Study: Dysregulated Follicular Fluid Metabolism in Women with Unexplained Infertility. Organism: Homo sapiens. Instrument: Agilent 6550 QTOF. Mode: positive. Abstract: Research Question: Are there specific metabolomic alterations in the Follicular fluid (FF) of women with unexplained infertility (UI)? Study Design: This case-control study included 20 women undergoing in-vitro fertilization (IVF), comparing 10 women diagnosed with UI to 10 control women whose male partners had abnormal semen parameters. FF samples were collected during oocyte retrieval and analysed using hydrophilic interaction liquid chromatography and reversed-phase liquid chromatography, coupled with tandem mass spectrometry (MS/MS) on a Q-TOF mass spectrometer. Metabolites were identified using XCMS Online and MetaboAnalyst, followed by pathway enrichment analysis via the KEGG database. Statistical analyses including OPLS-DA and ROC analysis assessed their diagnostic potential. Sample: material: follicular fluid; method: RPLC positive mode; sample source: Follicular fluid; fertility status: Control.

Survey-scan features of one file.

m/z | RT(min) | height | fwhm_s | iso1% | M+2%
190.084 | 2.53 | 3.8e3 | 38 | - | -
144.064 | 2.53 | 3.4e3 | 43 | - | -
175.039 | 2.53 | 2.7e3 | 15 | - | -
211.092 | 2.53 | 2.6e3 | 24 | - | -
133.078 | 2.53 | 1.8e3 | 35 | - | -
193.084 | 2.53 | 1.8e3 | 39 | - | -
109.074 | 2.53 | 1.7e3 | 50 | - | -
127.073 | 2.53 | 1.5e3 | 39 | - | -
269.133 | 2.53 | 1.3e3 | 36 | - | -
265.108 | 2.53 | 1.2e3 | 27 | - | -
119.059 | 2.53 | 1.2e3 | 35 | - | -
199.139 | 2.53 | 1.1e3 | 46 | - | -
206.095 | 2.53 | 1.1e3 | 19 | - | -
125.015 | 2.53 | 1.1e3 | 19 | - | -
351.207 | 2.53 | 1.0e3 | 23 | - | -
276.976 | 2.53 | 9.2e2 | 126 | - | -
285.058 | 2.53 | 8.0e2 | 52 | - | -
222.066 | 2.53 | 7.9e2 | 15 | - | -
251.097 | 2.53 | 7.4e2 | 31 | - | -
130.048 | 2.60 | 1.4e4 | 35 | - | -
247.106 | 2.60 | 1.1e4 | 35 | 18 | 8
256.113 | 2.60 | 1.1e4 | 17 | - | -
200.126 | 2.60 | 9.4e3 | 21 | - | -
201.100 | 2.60 | 6.8e3 | 39 | - | -
279.131 | 2.60 | 6.4e3 | 24 | 22 | -
236.064 | 2.60 | 6.0e3 | 32 | 17 | -
109.100 | 2.60 | 5.9e3 | 28 | - | -
156.099 | 2.60 | 5.0e3 | 51 | - | -
123.079 | 2.60 | 4.9e3 | 43 | - | -
287.241 | 2.60 | 4.8e3 | 20 | - | -
146.079 | 2.60 | 4.8e3 | 17 | - | -
114.126 | 2.60 | 4.0e3 | 24 | - | -
128.069 | 2.60 | 3.9e3 | 27 | - | -
186.110 | 2.60 | 3.9e3 | 20 | - | -
139.050 | 2.60 | 3.5e3 | 17 | - | -
136.060 | 2.60 | 3.5e3 | 32 | - | -
229.139 | 2.60 | 3.1e3 | 21 | - | -
207.146 | 2.60 | 3.0e3 | 15 | - | -
151.110 | 2.60 | 2.9e3 | 20 | - | -
167.104 | 2.60 | 2.8e3 | 36 | - | -
109.064 | 2.60 | 2.7e3 | 28 | - | -
229.096 | 2.60 | 2.7e3 | 56 | - | -
245.158 | 2.60 | 2.6e3 | 13 | - | -
160.094 | 2.60 | 2.5e3 | 39 | - | -
267.120 | 2.60 | 2.4e3 | 36 | - | -
384.081 | 2.60 | 2.2e3 | 95 | - | -
121.099 | 2.60 | 2.2e3 | 53 | - | -
169.086 | 2.60 | 2.2e3 | 21 | - | -
168.062 | 2.60 | 2.1e3 | 27 | - | -
176.069 | 2.60 | 2.1e3 | 39 | - | -
182.115 | 2.60 | 1.9e3 | 43 | - | -
120.047 | 2.60 | 1.8e3 | 36 | - | -
329.153 | 2.60 | 1.7e3 | 35 | - | -
353.102 | 2.60 | 1.7e3 | 24 | - | -
268.036 | 2.60 | 1.7e3 | 24 | - | -
276.177 | 2.60 | 1.5e3 | 27 | - | -
285.128 | 2.60 | 1.5e3 | 32 | - | -
157.070 | 2.60 | 1.4e3 | 61 | - | -
194.079 | 2.60 | 1.4e3 | 35 | - | -
171.073 | 2.60 | 1.4e3 | 27 | - | -
220.127 | 2.60 | 1.3e3 | 27 | - | -
272.087 | 2.60 | 1.3e3 | 17 | - | -
210.111 | 2.60 | 1.2e3 | 39 | - | -
157.098 | 2.60 | 1.2e3 | 31 | - | -
140.106 | 2.60 | 1.2e3 | 15 | - | -
152.053 | 2.60 | 1.1e3 | 36 | - | -
143.032 | 2.60 | 1.1e3 | 74 | - | -
161.057 | 2.60 | 1.0e3 | 42 | - | -
406.064 | 2.60 | 1.0e3 | 19 | - | -
297.130 | 2.60 | 8.7e2 | 46 | - | -
311.144 | 2.60 | 8.2e2 | 23 | - | -
101.077 | 2.60 | 8.2e2 | 27 | - | -
172.071 | 2.60 | 8.0e2 | 31 | - | -
205.043 | 2.60 | 8.0e2 | 28 | - | -
184.097 | 2.60 | 6.7e2 | 42 | - | -
186.057 | 2.67 | 1.3e4 | 35 | 19 | -
149.068 | 2.67 | 3.9e3 | 24 | - | -
215.136 | 2.67 | 3.5e3 | 16 | - | -
251.158 | 2.67 | 2.4e3 | 28 | - | -
263.135 | 2.67 | 2.1e3 | 35 | - | -
157.015 | 2.67 | 2.0e3 | 183 | - | -
244.106 | 2.67 | 1.8e3 | 21 | - | -
216.122 | 2.67 | 1.6e3 | 46 | - | -
181.119 | 2.67 | 1.1e3 | 27 | - | -
302.157 | 2.67 | 1.1e3 | 24 | - | -
180.100 | 2.67 | 9.7e2 | 38 | - | -
126.055 | 2.67 | 8.0e2 | 79 | - | -
141.050 | 2.67 | 7.6e2 | 24 | - | -
275.107 | 2.74 | 7.3e3 | 24 | 12 | -
315.011 | 2.74 | 3.3e3 | 161 | - | -
303.933 | 2.81 | 8.4e2 | 121 | - | -
233.077 | 2.87 | 1.2e3 | 20 | - | -
169.129 | 2.87 | 1.2e3 | 27 | - | -
274.928 | 2.87 | 4.8e2 | 36 | - | -
181.094 | 2.93 | 6.9e3 | 14 | - | -
155.068 | 2.93 | 6.2e3 | 35 | - | -
330.187 | 2.93 | 4.3e3 | 18 | 15 | -
133.083 | 2.93 | 2.5e3 | 18 | - | -
312.177 | 2.93 | 1.9e3 | 35 | - | -
185.041 | 2.93 | 1.5e3 | 14 | - | -
173.127 | 2.93 | 1.3e3 | 22 | - | -
125.105 | 2.93 | 1.0e3 | 32 | - | -
300.141 | 2.93 | 9.8e2 | 22 | - | -
187.011 | 2.99 | 1.8e3 | 16 | - | -
276.993 | 2.99 | 6.6e2 | 43 | - | -
140.050 | 3.04 | 2.2e3 | 55 | - | -
132.043 | 3.04 | 1.3e3 | 40 | - | -
277.123 | 3.04 | 1.1e3 | 27 | - | -
160.074 | 3.11 | 1.1e4 | 34 | 12 | -
493.276 | 3.11 | 8.8e3 | 15 | 31 | -
269.123 | 3.11 | 3.1e3 | 20 | - | -
141.054 | 3.11 | 2.7e3 | 87 | - | -
201.135 | 3.11 | 1.5e3 | 20 | - | -
325.118 | 3.11 | 1.2e3 | 40 | - | -
147.980 | 3.11 | 7.0e2 | 25 | - | -
306.762 | 3.11 | 6.3e2 | 25 | 66 | -
136.929 | 3.11 | 6.2e2 | 23 | - | -
192.926 | 3.11 | 5.6e2 | 30 | - | -
326.119 | 3.11 | 4.8e2 | 25 | - | -
326.948 | 3.11 | 4.3e2 | 24 | - | -
390.234 | 3.19 | 2.5e3 | 13 | - | -
186.146 | 3.19 | 2.1e3 | 20 | - | -
304.172 | 3.19 | 1.1e3 | 59 | - | -
146.992 | 3.19 | 5.8e2 | 17 | - | -
124.117 | 3.19 | 4.9e2 | 29 | - | -
176.126 | 3.24 | 4.0e3 | 29 | - | -
134.968 | 3.24 | 3.3e3 | 242 | - | -
257.040 | 3.24 | 1.3e3 | 155 | - | -
194.969 | 3.24 | 1.1e3 | 78 | - | -
255.070 | 3.24 | 8.2e2 | 34 | - | -
161.057 | 3.24 | 6.0e2 | 20 | - | -
161.037 | 3.24 | 5.5e2 | 32 | - | -
100.954 | 3.24 | 5.0e2 | 32 | - | -
254.138 | 3.24 | 4.9e2 | 28 | - | -
349.158 | 3.24 | 4.7e2 | 25 | - | -
116.106 | 3.28 | 3.9e3 | 23 | - | -
233.088 | 3.28 | 2.3e3 | 44 | - | -
184.167 | 3.28 | 1.2e3 | 22 | - | -
190.141 | 3.28 | 8.1e2 | 28 | - | -
171.018 | 3.28 | 7.4e2 | 34 | - | -
246.184 | 3.28 | 7.2e2 | 14 | - | -
138.962 | 3.28 | 4.1e2 | 22 | - | -
383.112 | 3.28 | 3.9e2 | 16 | - | -
192.157 | 3.32 | 9.8e2 | 21 | - | -
249.957 | 3.32 | 6.9e2 | 23 | - | -
127.555 | 3.32 | 5.0e2 | 25 | - | -
287.051 | 3.32 | 5.0e2 | 30 | - | -
183.911 | 3.32 | 4.1e2 | 34 | - | -
178.993 | 3.32 | 3.9e2 | 16 | - | -
365.135 | 3.37 | 5.5e2 | 21 | - | -
128.982 | 3.37 | 5.4e2 | 35 | - | -
249.979 | 3.37 | 5.0e2 | 30 | - | -
192.843 | 3.37 | 4.9e2 | 44 | - | -
140.960 | 3.37 | 3.7e2 | 29 | - | -
262.162 | 3.41 | 5.3e3 | 17 | 17 | -
115.005 | 3.41 | 2.6e3 | 243 | - | -
343.964 | 3.41 | 1.1e3 | 126 | - | -
202.087 | 3.41 | 8.9e2 | 23 | - | -
376.895 | 3.41 | 4.5e2 | 49 | - | -
142.084 | 3.46 | 1.1e4 | 29 | - | -
319.161 | 3.46 | 4.9e3 | 58 | 28 | -
193.009 | 3.46 | 1.6e3 | 176 | - | -
101.095 | 3.46 | 1.2e3 | 126 | - | -
243.922 | 3.46 | 1.0e3 | 125 | - | -
111.982 | 3.46 | 9.1e2 | 117 | - | -
242.131 | 3.46 | 6.0e2 | 17 | - | -
190.846 | 3.46 | 5.7e2 | 44 | - | -
174.951 | 3.46 | 5.1e2 | 14 | - | -
258.924 | 3.46 | 4.9e2 | 37 | - | -
230.183 | 3.50 | 1.4e4 | 24 | 12 | -
226.104 | 3.50 | 1.1e3 | 45 | - | -
191.079 | 3.50 | 9.8e2 | 40 | - | -
286.120 | 3.50 | 9.0e2 | 14 | - | -
270.958 | 3.50 | 6.8e2 | 59 | - | -
269.003 | 3.50 | 6.4e2 | 54 | - | -
171.147 | 3.50 | 5.6e2 | 50 | - | -
424.674 | 3.50 | 4.2e2 | 37 | - | -
201.107 | 3.56 | 1.5e4 | 31 | - | -
168.110 | 3.56 | 1.8e3 | 33 | - | -
104.069 | 3.56 | 9.7e2 | 48 | - | -
310.171 | 3.56 | 7.6e2 | 15 | - | -
239.971 | 3.56 | 6.6e2 | 50 | - | -
112.074 | 3.60 | 1.0e4 | 26 | - | -
159.115 | 3.60 | 3.4e3 | 75 | - | -
126.090 | 3.60 | 2.7e3 | 26 | - | -
200.127 | 3.60 | 1.9e3 | 79 | - | -
182.076 | 3.60 | 1.5e3 | 32 | - | -
179.125 | 3.60 | 1.5e3 | 21 | - | -
357.245 | 3.60 | 1.5e3 | 19 | - | -
135.009 | 3.60 | 8.9e2 | 121 | - | -
160.053 | 3.60 | 8.7e2 | 133 | - | -
165.064 | 3.60 | 8.1e2 | 36 | - | -
113.022 | 3.60 | 7.3e2 | 25 | - | -
155.040 | 3.60 | 6.8e2 | 44 | - | -
217.153 | 3.60 | 5.4e2 | 27 | - | -
132.971 | 3.66 | 9.0e3 | 246 | - | -
191.939 | 3.66 | 3.2e3 | 178 | - | -
333.140 | 3.66 | 2.5e3 | 67 | 30 | -
203.146 | 3.66 | 1.6e3 | 63 | - | -
137.067 | 3.66 | 9.3e2 | 31 | - | -
174.110 | 3.66 | 8.4e2 | 38 | - | -
148.075 | 3.66 | 8.0e2 | 35 | - | -
414.265 | 3.66 | 6.2e2 | 21 | - | -
285.054 | 3.66 | 5.4e2 | 48 | - | -
130.048 | 3.73 | 1.1e4 | 54 | - | -
114.065 | 3.73 | 1.0e4 | 56 | - | -
391.280 | 3.73 | 4.6e3 | 75 | - | -
158.115 | 3.73 | 4.1e3 | 27 | - | -
166.070 | 3.73 | 2.3e3 | 58 | - | -
148.039 | 3.73 | 2.1e3 | 52 | - | -
172.987 | 3.73 | 1.1e3 | 154 | - | -
235.105 | 3.73 | 8.8e2 | 21 | - | -
337.059 | 3.73 | 7.9e2 | 25 | - | -
173.997 | 3.73 | 7.9e2 | 41 | - | -
298.095 | 3.73 | 7.8e2 | 31 | - | -
325.289 | 3.73 | 7.4e2 | 51 | - | -
156.008 | 3.73 | 6.5e2 | 41 | - | -
121.082 | 3.73 | 6.4e2 | 35 | - | -
219.135 | 3.73 | 6.0e2 | 21 | - | -
114.965 | 3.73 | 5.8e2 | 70 | - | -
275.143 | 3.73 | 5.6e2 | 23 | - | -
132.076 | 3.77 | 1.3e4 | 62 | - | -
114.090 | 3.77 | 1.0e4 | 22 | - | -
245.125 | 3.77 | 1.0e4 | 32 | 22 | -
247.105 | 3.77 | 6.9e3 | 75 | 17 | -
166.083 | 3.77 | 5.6e3 | 22 | - | -
116.068 | 3.77 | 5.1e3 | 52 | - | -
191.012 | 3.77 | 3.4e3 | 236 | - | -
136.061 | 3.77 | 3.3e3 | 75 | - | -
178.087 | 3.77 | 2.6e3 | 22 | - | -
120.046 | 3.77 | 2.4e3 | 48 | - | -
200.070 | 3.77 | 2.2e3 | 18 | - | -
395.099 | 3.77 | 1.4e3 | 46 | - | -
159.042 | 3.77 | 1.3e3 | 82 | - | -
127.120 | 3.77 | 1.0e3 | 18 | - | -
486.182 | 3.77 | 9.8e2 | 29 | - | -
229.115 | 3.77 | 8.0e2 | 22 | - | -
145.033 | 3.77 | 7.9e2 | 58 | - | -
511.144 | 3.77 | 7.1e2 | 36 | - | -
109.027 | 3.77 | 5.5e2 | 51 | - | -
396.082 | 3.84 | 1.2e4 | 50 | 19 | -
130.063 | 3.84 | 1.2e4 | 64 | - | -
289.122 | 3.84 | 5.3e3 | 22 | - | -
159.089 | 3.84 | 5.0e3 | 54 | - | -
243.099 | 3.84 | 4.7e3 | 118 | 24 | -
139.048 | 3.84 | 3.8e3 | 72 | - | -
163.050 | 3.84 | 2.1e3 | 60 | - | -
129.067 | 3.84 | 1.8e3 | 94 | - | -
357.090 | 3.84 | 1.7e3 | 34 | - | -
277.174 | 3.84 | 1.6e3 | 30 | - | -
282.118 | 3.84 | 1.1e3 | 33 | - | -
254.098 | 3.84 | 8.9e2 | 18 | - | -
157.031 | 3.84 | 8.0e2 | 58 | - | -
106.070 | 3.84 | 7.5e2 | 25 | - | -
172.954 | 3.84 | 7.4e2 | 125 | - | -
132.887 | 3.84 | 6.8e2 | 81 | - | -
211.017 | 3.84 | 6.7e2 | 70 | - | -
341.117 | 3.91 | 1.3e4 | 41 | 18 | -
215.133 | 3.91 | 6.6e3 | 18 | - | -
130.084 | 3.91 | 4.3e3 | 34 | - | -
172.094 | 3.91 | 2.6e3 | 25 | - | -
267.041 | 3.91 | 2.4e3 | 30 | - | -
447.229 | 3.91 | 2.1e3 | 27 | - | -
441.139 | 3.91 | 2.0e3 | 27 | - | -
183.112 | 3.91 | 1.8e3 | 31 | - | -
376.230 | 3.91 | 1.5e3 | 22 | - | -
194.078 | 3.91 | 1.4e3 | 34 | - | -
239.050 | 3.91 | 1.4e3 | 154 | - | -
295.119 | 3.91 | 1.3e3 | 35 | - | -
183.146 | 3.91 | 1.3e3 | 31 | - | -
164.108 | 3.91 | 9.8e2 | 41 | - | -
283.260 | 3.91 | 9.7e2 | 137 | - | -
290.130 | 3.91 | 9.7e2 | 18 | - | -
154.085 | 3.91 | 9.5e2 | 35 | - | -
190.929 | 3.91 | 7.6e2 | 81 | - | -
159.063 | 3.97 | 9.7e3 | 16 | - | -
318.188 | 3.97 | 8.6e3 | 20 | 20 | -
136.073 | 3.97 | 2.2e3 | 81 | - | -
329.154 | 3.97 | 1.7e3 | 44 | - | -
135.052 | 3.97 | 1.7e3 | 60 | - | -
276.098 | 3.97 | 1.0e3 | 22 | - | -
268.100 | 3.97 | 9.9e2 | 53 | - | -
142.045 | 3.97 | 9.4e2 | 31 | - | -
231.081 | 3.97 | 8.4e2 | 39 | - | -
209.135 | 4.02 | 1.4e4 | 16 | - | -
260.146 | 4.02 | 8.7e3 | 20 | - | -
336.162 | 4.02 | 6.1e3 | 41 | 17 | -
172.131 | 4.02 | 4.7e3 | 20 | - | -
241.107 | 4.02 | 2.3e3 | 33 | - | -
186.062 | 4.02 | 1.7e3 | 60 | - | -
268.036 | 4.02 | 1.3e3 | 44 | - | -
103.074 | 4.02 | 1.3e3 | 15 | - | -
350.177 | 4.02 | 1.3e3 | 30 | - | -
175.145 | 4.02 | 1.2e3 | 28 | - | -
276.140 | 4.02 | 1.1e3 | 32 | - | -
265.109 | 4.02 | 9.0e2 | 38 | - | -
197.089 | 4.02 | 8.4e2 | 27 | - | -
264.133 | 4.09 | 7.0e3 | 55 | 25 | -
151.074 | 4.09 | 6.9e3 | 83 | - | -
378.071 | 4.09 | 6.1e3 | 32 | 23 | -
112.046 | 4.09 | 5.4e3 | 247 | - | -
338.077 | 4.09 | 4.3e3 | 35 | 22 | -
364.192 | 4.09 | 3.9e3 | 28 | - | -
291.138 | 4.09 | 3.5e3 | 28 | - | -
236.064 | 4.09 | 3.4e3 | 58 | - | -
263.126 | 4.09 | 3.3e3 | 28 | - | -
456.114 | 4.09 | 3.1e3 | 32 | - | -
135.044 | 4.09 | 2.7e3 | 109 | - | -
350.077 | 4.09 | 2.6e3 | 32 | - | -
461.069 | 4.09 | 2.5e3 | 32 | - | -
152.053 | 4.09 | 2.1e3 | 58 | - | -
283.149 | 4.09 | 2.0e3 | 69 | - | -
283.171 | 4.09 | 2.0e3 | 31 | - | -
202.141 | 4.09 | 1.8e3 | 34 | - | -
316.131 | 4.09 | 1.7e3 | 24 | - | -
175.075 | 4.09 | 1.6e3 | 31 | - | -
285.172 | 4.09 | 1.4e3 | 31 | - | -
162.090 | 4.09 | 1.4e3 | 25 | - | -
176.069 | 4.09 | 1.4e3 | 69 | - | -
123.053 | 4.09 | 1.2e3 | 58 | - | -
134.068 | 4.09 | 1.1e3 | 32 | - | -
140.068 | 4.09 | 1.1e3 | 66 | - | -
161.069 | 4.09 | 1.0e3 | 20 | - | -
470.129 | 4.09 | 1.0e3 | 28 | - | -
179.022 | 4.09 | 9.6e2 | 55 | - | -
237.070 | 4.09 | 8.3e2 | 27 | - | -
402.208 | 4.17 | 1.4e4 | 21 | 22 | -
319.134 | 4.17 | 1.1e4 | 20 | - | -
187.142 | 4.17 | 6.2e3 | 20 | - | -
229.101 | 4.17 | 5.9e3 | 32 | - | -
147.076 | 4.17 | 5.7e3 | 69 | - | -
199.128 | 4.17 | 5.5e3 | 25 | - | -
267.120 | 4.17 | 4.8e3 | 45 | 20 | -
290.193 | 4.17 | 4.4e3 | 25 | - | -
235.095 | 4.17 | 4.2e3 | 25 | - | -
156.100 | 4.17 | 4.1e3 | 21 | - | -
253.141 | 4.17 | 3.8e3 | 39 | - | -
167.104 | 4.17 | 3.7e3 | 61 | - | -
155.104 | 4.17 | 3.6e3 | 83 | - | -
484.144 | 4.17 | 3.3e3 | 24 | - | -
331.187 | 4.17 | 2.4e3 | 28 | - | -
210.111 | 4.17 | 2.3e3 | 43 | - | -
183.099 | 4.17 | 2.3e3 | 109 | - | -
121.037 | 4.17 | 2.2e3 | 86 | - | -
295.164 | 4.17 | 2.2e3 | 16 | - | -
436.337 | 4.17 | 2.0e3 | 54 | - | -
299.146 | 4.17 | 2.0e3 | 50 | - | -
177.032 | 4.17 | 2.0e3 | 231 | - | -
188.033 | 4.17 | 1.9e3 | 132 | - | -
185.114 | 4.17 | 1.8e3 | 58 | - | -
207.099 | 4.17 | 1.8e3 | 64 | - | -
113.105 | 4.17 | 1.7e3 | 103 | - | -
237.109 | 4.17 | 1.7e3 | 39 | - | -
157.067 | 4.17 | 1.6e3 | 39 | - | -
302.103 | 4.17 | 1.6e3 | 35 | - | -
223.061 | 4.17 | 1.6e3 | 40 | - | -
325.165 | 4.17 | 1.5e3 | 21 | - | -
108.066 | 4.17 | 1.5e3 | 70 | - | -
304.203 | 4.17 | 1.4e3 | 28 | - | -
140.111 | 4.17 | 1.3e3 | 28 | - | -
122.102 | 4.17 | 1.1e3 | 21 | - | -
292.159 | 4.17 | 1.1e3 | 24 | - | -
254.141 | 4.17 | 8.6e2 | 49 | - | -
182.116 | 4.17 | 8.1e2 | 50 | - | -
154.987 | 4.17 | 7.9e2 | 136 | - | -
204.103 | 4.24 | 1.6e4 | 17 | - | -
160.095 | 4.24 | 1.0e4 | 17 | - | -
256.115 | 4.24 | 7.1e3 | 12 | - | -
223.093 | 4.24 | 6.0e3 | 36 | 16 | -
105.035 | 4.24 | 5.6e3 | 21 | - | -
287.159 | 4.24 | 5.2e3 | 17 | - | -
168.063 | 4.24 | 4.7e3 | 25 | - | -
109.074 | 4.24 | 4.5e3 | 20 | - | -
213.102 | 4.24 | 3.7e3 | 36 | - | -
169.084 | 4.24 | 3.0e3 | 91 | - | -
197.117 | 4.24 | 2.5e3 | 44 | - | -
202.106 | 4.24 | 2.4e3 | 21 | - | -
252.141 | 4.24 | 1.7e3 | 42 | - | -
134.059 | 4.24 | 1.6e3 | 45 | - | -
222.111 | 4.24 | 1.5e3 | 70 | - | -
285.123 | 4.24 | 1.5e3 | 42 | - | -
235.129 | 4.24 | 1.4e3 | 43 | - | -
173.131 | 4.24 | 1.4e3 | 35 | - | -
255.166 | 4.24 | 1.3e3 | 16 | - | -
153.052 | 4.24 | 1.2e3 | 43 | - | -
392.282 | 4.24 | 1.2e3 | 61 | - | -
309.235 | 4.24 | 1.1e3 | 28 | - | -
318.068 | 4.24 | 1.1e3 | 17 | - | -
228.102 | 4.24 | 9.4e2 | 17 | - | -
156.974 | 4.24 | 9.0e2 | 158 | - | -
118.991 | 4.24 | 8.9e2 | 159 | - | -
155.000 | 4.24 | 8.7e2 | 151 | - | -
320.199 | 4.24 | 8.6e2 | 28 | - | -
256.817 | 4.24 | 7.3e2 | 111 | - | -
215.123 | 4.31 | 1.4e4 | 21 | 12 | -
142.085 | 4.31 | 9.8e3 | 21 | - | -
133.084 | 4.31 | 7.9e3 | 16 | - | -
116.106 | 4.31 | 3.4e3 | 21 | - | -
279.119 | 4.31 | 2.1e3 | 23 | - | -
221.114 | 4.31 | 2.0e3 | 64 | - | -
